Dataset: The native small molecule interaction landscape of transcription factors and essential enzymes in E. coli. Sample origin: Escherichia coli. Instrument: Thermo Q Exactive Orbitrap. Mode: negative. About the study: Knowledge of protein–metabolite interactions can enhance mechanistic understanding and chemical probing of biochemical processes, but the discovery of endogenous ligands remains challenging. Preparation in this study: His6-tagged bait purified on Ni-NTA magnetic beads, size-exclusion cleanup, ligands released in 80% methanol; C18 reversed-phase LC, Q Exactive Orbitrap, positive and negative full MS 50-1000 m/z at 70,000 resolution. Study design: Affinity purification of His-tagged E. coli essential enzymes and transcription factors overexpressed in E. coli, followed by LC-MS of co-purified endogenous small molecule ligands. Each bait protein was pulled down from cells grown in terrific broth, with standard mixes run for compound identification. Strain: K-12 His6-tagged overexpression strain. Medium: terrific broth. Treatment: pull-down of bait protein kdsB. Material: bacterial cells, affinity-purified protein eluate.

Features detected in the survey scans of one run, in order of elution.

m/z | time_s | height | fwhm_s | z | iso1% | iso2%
264.160 | 50 | 9.1e3 | 6 | - | - | -
161.912 | 51 | 4.3e4 | 49 | - | - | -
243.051 | 56 | 1.1e5 | 5 | - | - | -
247.045 | 56 | 1.1e5 | 4 | - | - | -
114.018 | 56 | 1.0e5 | 8 | - | - | -
181.013 | 56 | 1.0e5 | 5 | - | - | -
188.030 | 56 | 1.0e5 | 5 | - | - | -
249.061 | 56 | 1.0e5 | 5 | - | - | -
151.006 | 56 | 9.9e4 | 6 | - | - | -
173.008 | 56 | 9.8e4 | 5 | - | - | -
245.030 | 56 | 9.5e4 | 4 | - | - | -
261.061 | 56 | 9.4e4 | 5 | - | - | -
341.145 | 56 | 9.3e4 | 6 | - | - | -
242.066 | 56 | 9.2e4 | 6 | - | - | -
155.034 | 56 | 8.9e4 | 7 | - | - | -
213.040 | 56 | 8.3e4 | 5 | - | - | -
210.040 | 56 | 8.2e4 | 5 | - | - | -
158.045 | 56 | 7.8e4 | 6 | - | - | -
355.161 | 56 | 7.2e4 | 5 | - | - | -
209.066 | 56 | 6.6e4 | 5 | - | - | -
387.187 | 56 | 6.4e4 | 5 | - | - | -
225.040 | 56 | 6.3e4 | 4 | - | - | -
124.990 | 56 | 6.0e4 | 6 | - | - | -
214.071 | 56 | 4.6e4 | 5 | - | - | -
309.119 | 57 | 1.1e5 | 5 | - | - | -
167.034 | 57 | 1.1e5 | 7 | - | - | -
139.039 | 57 | 1.1e5 | 11 | - | - | -
105.000 | 57 | 1.0e5 | 5 | - | - | -
111.019 | 57 | 1.0e5 | 10 | - | - | -
353.145 | 57 | 1.0e5 | 6 | - | - | -
265.093 | 57 | 1.0e5 | 5 | - | - | -
263.113 | 57 | 9.7e4 | 5 | - | - | -
307.140 | 57 | 9.7e4 | 6 | - | - | -
119.975 | 57 | 9.5e4 | 5 | - | - | -
227.056 | 57 | 9.3e4 | 6 | - | - | -
138.055 | 57 | 8.8e4 | 6 | - | - | -
325.150 | 57 | 8.7e4 | 6 | - | - | -
154.997 | 57 | 8.6e4 | 5 | - | - | -
337.150 | 57 | 8.5e4 | 6 | - | - | -
169.013 | 57 | 8.1e4 | 6 | - | - | -
